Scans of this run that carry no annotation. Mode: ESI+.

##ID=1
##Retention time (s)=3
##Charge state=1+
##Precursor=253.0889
195.0359 (I=41);
168.9839 (I=17);
132.9630 (I=6);
116.9681 (I=44);
108.9268 (I=28);
59.0612 (I=100)

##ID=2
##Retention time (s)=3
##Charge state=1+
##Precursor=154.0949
154.0961 (I=100);
138.1151 (I=3);
126.1025 (I=3);
124.0991 (I=4);
116.9682 (I=8);
112.0954 (I=3);
111.0917 (I=9);
109.0761 (I=3);
98.0967 (I=9);
92.9315 (I=3);
92.0233 (I=5)

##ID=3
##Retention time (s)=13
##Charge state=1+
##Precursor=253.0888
195.0356 (I=41);
168.9836 (I=21);
132.9626 (I=10);
126.9370 (I=5);
116.9680 (I=48);
108.9267 (I=30);
59.0611 (I=100)

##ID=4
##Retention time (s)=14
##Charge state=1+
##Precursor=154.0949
154.0960 (I=100);
137.1068 (I=4);
136.0391 (I=2);
128.8397 (I=2);
126.1027 (I=3);
124.0998 (I=4);
116.9680 (I=5);
112.0953 (I=5);
111.0917 (I=4);
109.0763 (I=3);
101.0760 (I=2);
98.9846 (I=4);
98.0967 (I=4);
97.0761 (I=2);
92.9320 (I=3);
81.0706 (I=2);
73.0768 (I=2);
62.0782 (I=2)

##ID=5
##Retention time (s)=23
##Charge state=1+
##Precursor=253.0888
195.0359 (I=46);
168.9839 (I=19);
132.9628 (I=10);
116.9681 (I=46);
108.9268 (I=33);
59.0612 (I=100)

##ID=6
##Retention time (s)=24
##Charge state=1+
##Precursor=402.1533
402.1532 (I=21);
375.1492 (I=11);
374.1470 (I=100);
374.1021 (I=5);
267.0760 (I=4);
257.0909 (I=4);
241.0945 (I=21);
229.0945 (I=6);
212.0684 (I=6);
200.0687 (I=5);
173.0211 (I=13);
92.0203 (I=4);
83.0609 (I=18);
70.0532 (I=16);
69.0455 (I=5)

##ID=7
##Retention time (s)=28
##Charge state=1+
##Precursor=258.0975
258.0966 (I=82);
217.0176 (I=100);
106.0656 (I=16)

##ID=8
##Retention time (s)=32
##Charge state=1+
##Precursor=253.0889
195.0359 (I=44);
168.9837 (I=19);
132.9629 (I=9);
116.9681 (I=50);
108.9268 (I=26);
59.0612 (I=100)

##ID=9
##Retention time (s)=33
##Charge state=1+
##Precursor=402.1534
402.1537 (I=15);
375.1518 (I=5);
374.1468 (I=100);
257.0894 (I=4);
241.0941 (I=23);
216.0627 (I=9);
212.0685 (I=10);
200.0680 (I=6);
188.0684 (I=5);
173.0208 (I=9);
120.0805 (I=4);
105.0702 (I=5);
89.0602 (I=5);
84.0688 (I=4);
83.0607 (I=5);
70.0532 (I=14);
69.0452 (I=6)

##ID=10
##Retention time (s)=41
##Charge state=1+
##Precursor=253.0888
195.0359 (I=44);
168.9838 (I=18);
150.9552 (I=5);
132.9630 (I=8);
126.9373 (I=5);
116.9680 (I=51);
108.9268 (I=28);
59.0611 (I=100)

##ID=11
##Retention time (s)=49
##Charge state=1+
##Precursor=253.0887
195.0359 (I=46);
168.9837 (I=18);
132.9628 (I=9);
116.9681 (I=46);
108.9267 (I=30);
59.0611 (I=100)

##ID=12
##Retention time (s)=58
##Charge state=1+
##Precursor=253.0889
195.0360 (I=41);
168.9836 (I=17);
132.9627 (I=8);
126.9370 (I=4);
116.9681 (I=44);
108.9268 (I=29);
59.0611 (I=100)

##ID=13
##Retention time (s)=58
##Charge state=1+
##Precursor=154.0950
154.0962 (I=100);
150.8284 (I=2);
136.0747 (I=2);
124.0992 (I=2);
116.9678 (I=4);
114.0909 (I=2);
112.0954 (I=3);
111.0921 (I=4);
109.0762 (I=2);
98.0967 (I=3);
96.0811 (I=2);
92.9321 (I=2);
73.0768 (I=2);
56.0502 (I=2)

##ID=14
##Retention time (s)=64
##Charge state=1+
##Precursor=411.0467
217.0176 (I=100);
92.0239 (I=13);
59.0610 (I=23)

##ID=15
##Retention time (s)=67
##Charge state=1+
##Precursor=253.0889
195.0359 (I=40);
168.9837 (I=15);
132.9631 (I=8);
116.9681 (I=45);
108.9268 (I=28);
59.0612 (I=100)

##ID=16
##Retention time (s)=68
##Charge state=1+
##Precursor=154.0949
154.0961 (I=100);
137.1074 (I=4);
136.0857 (I=2);
124.0992 (I=5);
116.9678 (I=4);
114.0911 (I=3);
112.0950 (I=4);
111.0917 (I=6);
109.0766 (I=4);
98.9844 (I=3);
98.0966 (I=5);
81.0701 (I=2);
80.9371 (I=2);
73.0768 (I=3);
61.0584 (I=2)

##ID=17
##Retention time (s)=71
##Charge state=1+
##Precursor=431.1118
237.0826 (I=100);
236.8312 (I=6);
228.7386 (I=5);
226.9526 (I=6);
195.0361 (I=79);
116.9681 (I=93);
106.0226 (I=5);
90.9770 (I=7)

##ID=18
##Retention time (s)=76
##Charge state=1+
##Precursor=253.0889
195.0359 (I=38);
168.9838 (I=25);
132.9629 (I=10);
126.9370 (I=7);
116.9680 (I=50);
108.9267 (I=33);
59.0611 (I=100)

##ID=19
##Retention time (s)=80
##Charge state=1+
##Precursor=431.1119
237.0821 (I=78);
195.0357 (I=73);
134.9781 (I=5);
116.9681 (I=100);
90.9773 (I=5)

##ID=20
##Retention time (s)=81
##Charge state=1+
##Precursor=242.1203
242.1202 (I=100);
196.0789 (I=3);
185.9394 (I=2);
116.9863 (I=3);
106.0654 (I=30);
98.9757 (I=16);
92.0220 (I=2);
76.9087 (I=2);
75.1042 (I=2)

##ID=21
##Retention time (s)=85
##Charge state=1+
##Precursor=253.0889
195.0360 (I=43);
168.9840 (I=23);
132.9631 (I=12);
116.9682 (I=45);
108.9269 (I=40);
59.0612 (I=100)

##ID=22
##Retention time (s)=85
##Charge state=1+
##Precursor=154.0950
154.0959 (I=100);
137.1079 (I=5);
124.0989 (I=5);
116.9679 (I=4);
112.0952 (I=4);
109.0759 (I=3);
98.0969 (I=3);
73.0767 (I=3);
68.0502 (I=2)

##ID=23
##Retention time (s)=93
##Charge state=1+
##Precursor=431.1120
428.3157 (I=4);
313.2196 (I=4);
237.0824 (I=58);
195.0364 (I=79);
134.9779 (I=5);
116.9681 (I=100);
92.0252 (I=5);
92.0201 (I=21);
85.0654 (I=4)

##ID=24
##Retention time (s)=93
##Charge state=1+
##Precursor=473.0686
414.6592 (I=5);
386.0998 (I=5);
342.0717 (I=4);
292.7641 (I=4);
237.0810 (I=13);
195.0360 (I=100);
117.9714 (I=4);
116.9681 (I=73)

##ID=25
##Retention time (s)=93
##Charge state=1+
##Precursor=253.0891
195.0359 (I=45);
168.9839 (I=9);
150.9560 (I=7);
132.9630 (I=8);
116.9681 (I=54);
108.9267 (I=24);
104.1075 (I=15);
59.0612 (I=100)

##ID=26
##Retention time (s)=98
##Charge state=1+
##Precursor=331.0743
270.0750 (I=15);
254.0808 (I=5);
195.0358 (I=100);
116.9681 (I=73);
58.0660 (I=5)

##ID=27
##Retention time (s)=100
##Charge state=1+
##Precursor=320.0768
300.2773 (I=100);
263.7327 (I=9);
247.0126 (I=8);
183.0415 (I=6);
140.1432 (I=31);
60.0564 (I=60);
59.0611 (I=11);
58.0659 (I=66)

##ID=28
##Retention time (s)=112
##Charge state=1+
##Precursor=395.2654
395.2646 (I=11);
351.2100 (I=8);
350.2068 (I=100);
318.1808 (I=51);
234.1229 (I=5);
57.0706 (I=7)

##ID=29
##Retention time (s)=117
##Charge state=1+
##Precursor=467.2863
451.2634 (I=10);
450.2594 (I=91);
374.2422 (I=12);
367.2050 (I=6);
366.2018 (I=81);
283.1486 (I=6);
282.1445 (I=100);
250.1183 (I=7);
181.0603 (I=6);
133.0860 (I=4);
130.0861 (I=4);
89.0601 (I=11);
59.0499 (I=4);
57.0707 (I=51)

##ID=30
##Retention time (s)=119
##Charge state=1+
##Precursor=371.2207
371.2185 (I=6);
329.0072 (I=6);
327.1655 (I=6);
326.1626 (I=100);
252.0896 (I=5);
243.0891 (I=8);
242.1055 (I=6);
195.0360 (I=47);
116.9682 (I=47);
105.0702 (I=4);
57.0706 (I=7)

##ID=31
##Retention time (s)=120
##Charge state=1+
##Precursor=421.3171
421.3166 (I=17);
377.2620 (I=11);
376.2589 (I=100);
302.1859 (I=9);
293.1848 (I=5);
292.2017 (I=4);
209.1281 (I=4)

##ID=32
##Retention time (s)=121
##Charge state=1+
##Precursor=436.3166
377.2619 (I=12);
376.2588 (I=100);
302.1858 (I=11);
293.1845 (I=5);
292.2014 (I=5);
209.1281 (I=5);
57.0706 (I=5)

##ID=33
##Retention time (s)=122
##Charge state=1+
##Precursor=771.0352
395.2918 (I=6);
394.2888 (I=10);
393.2854 (I=5);
379.2673 (I=5);
378.2648 (I=60);
377.2621 (I=100);
376.2590 (I=56);
303.1891 (I=5);
302.1863 (I=4);
89.0602 (I=6)

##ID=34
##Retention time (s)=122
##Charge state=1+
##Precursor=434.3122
434.3119 (I=13);
376.2589 (I=14);
59.0611 (I=100)

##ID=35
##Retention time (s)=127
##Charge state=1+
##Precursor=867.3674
454.1710 (I=11);
453.1669 (I=100);
437.1933 (I=8);
89.0602 (I=10)

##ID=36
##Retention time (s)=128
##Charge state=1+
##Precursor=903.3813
490.1804 (I=9);
489.1768 (I=100);
488.1649 (I=22);
487.1616 (I=23);
438.1964 (I=6);
437.1929 (I=13);
283.0102 (I=9)

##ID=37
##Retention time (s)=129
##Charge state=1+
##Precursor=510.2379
510.2372 (I=23);
466.1832 (I=9);
465.1794 (I=100);
433.1533 (I=40);
409.1172 (I=7);
387.1925 (I=22);
377.0910 (I=17);
369.1829 (I=5);
331.1300 (I=46);
321.0284 (I=5);
275.0674 (I=5);
181.0257 (I=10);
175.0151 (I=22);
165.0309 (I=4);
147.0201 (I=7);
117.0100 (I=17);
89.0602 (I=4);
83.0496 (I=14)

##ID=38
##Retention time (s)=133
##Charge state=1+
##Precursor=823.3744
438.1958 (I=10);
437.1928 (I=100);
409.1736 (I=8);
89.0602 (I=11);
59.0499 (I=7)

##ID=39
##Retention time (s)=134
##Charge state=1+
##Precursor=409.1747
409.1743 (I=100);
392.2820 (I=5);
391.2779 (I=21);
377.0924 (I=3);
336.1470 (I=1);
331.1302 (I=2);
327.1456 (I=1);
326.1627 (I=4);
313.1194 (I=1);
243.0900 (I=2);
242.1037 (I=1);
175.0157 (I=1);
117.0105 (I=1);
92.0229 (I=1);
89.0601 (I=1);
83.0498 (I=1);
71.0863 (I=2);
57.0707 (I=6)

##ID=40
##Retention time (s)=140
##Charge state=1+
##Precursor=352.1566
352.1565 (I=11);
324.1501 (I=100);
281.1326 (I=20);
266.1082 (I=9);
253.1132 (I=4);
217.0767 (I=4);
212.0875 (I=16);
191.0979 (I=14);
179.0979 (I=9);
162.0710 (I=11);
150.0714 (I=10);
138.0713 (I=13);
123.0240 (I=19);
119.0494 (I=5);
109.0451 (I=10);
105.0703 (I=11);
92.0193 (I=5);
70.0532 (I=5);
59.0499 (I=28);
58.0659 (I=10);
57.0708 (I=4)

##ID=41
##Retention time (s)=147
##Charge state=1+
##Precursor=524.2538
452.1675 (I=7);
451.1641 (I=100);
433.1534 (I=11);
395.1016 (I=22);
387.1924 (I=13);
377.0911 (I=10);
331.1301 (I=35);
275.0674 (I=5);
231.0777 (I=5);
175.0152 (I=15);
165.0310 (I=10);
117.0101 (I=8);
83.0497 (I=10)

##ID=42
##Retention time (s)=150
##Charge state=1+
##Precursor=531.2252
531.2256 (I=6);
476.1653 (I=10);
475.1613 (I=100);
474.1491 (I=11);
411.1898 (I=38);
410.1773 (I=4);
293.1270 (I=6);
268.9942 (I=7);
205.0231 (I=6);
59.0499 (I=9)

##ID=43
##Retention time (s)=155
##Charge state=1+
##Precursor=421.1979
421.1991 (I=100);
405.1572 (I=5);
376.2586 (I=48);
349.0967 (I=6);
311.1164 (I=3);
302.1884 (I=5);
292.2015 (I=3);
175.0152 (I=3);
140.0265 (I=4);
92.0207 (I=3);
57.0708 (I=3)

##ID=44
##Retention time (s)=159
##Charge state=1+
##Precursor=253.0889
195.0358 (I=48);
168.9834 (I=17);
132.9627 (I=8);
116.9681 (I=43);
108.9267 (I=24);
59.0611 (I=100)

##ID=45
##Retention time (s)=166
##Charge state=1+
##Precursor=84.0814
84.0813 (I=64);
67.9899 (I=18);
57.0117 (I=7);
55.0551 (I=62);
53.9984 (I=6);
53.0031 (I=100);
50.0712 (I=6)

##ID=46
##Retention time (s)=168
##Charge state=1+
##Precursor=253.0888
195.0359 (I=41);
168.9838 (I=19);
132.9628 (I=6);
126.9373 (I=4);
116.9681 (I=42);
108.9268 (I=21);
59.0612 (I=100)

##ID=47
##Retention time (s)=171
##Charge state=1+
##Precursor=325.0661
325.0659 (I=23);
215.0472 (I=19);
214.0438 (I=100);
213.0504 (I=4);
212.0470 (I=14);
187.0526 (I=14);
186.0490 (I=92);
186.0211 (I=6);
185.0545 (I=4);
185.0174 (I=30);
184.0521 (I=13);
183.0206 (I=4);
158.0259 (I=5);
157.0225 (I=34);
155.0260 (I=11);
154.0229 (I=36);
152.0259 (I=6);
127.0122 (I=7)

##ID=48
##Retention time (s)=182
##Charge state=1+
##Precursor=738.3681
544.3395 (I=23);
184.0732 (I=100);
124.9999 (I=7);
86.0970 (I=14)

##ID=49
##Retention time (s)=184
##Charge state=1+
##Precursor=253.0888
195.0359 (I=43);
193.0029 (I=4);
168.9840 (I=27);
132.9627 (I=10);
126.9374 (I=8);
116.9681 (I=56);
108.9268 (I=40);
95.0859 (I=4);
59.0612 (I=100)

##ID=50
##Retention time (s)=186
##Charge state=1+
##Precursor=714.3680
520.3396 (I=23);
184.0731 (I=100);
124.9998 (I=7);
86.0969 (I=14)

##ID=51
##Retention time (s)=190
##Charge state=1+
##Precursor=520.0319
184.0731 (I=100);
124.9998 (I=9);
86.0969 (I=17)

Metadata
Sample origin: Homo sapiens
Instrument: Q-Exactive MS
Study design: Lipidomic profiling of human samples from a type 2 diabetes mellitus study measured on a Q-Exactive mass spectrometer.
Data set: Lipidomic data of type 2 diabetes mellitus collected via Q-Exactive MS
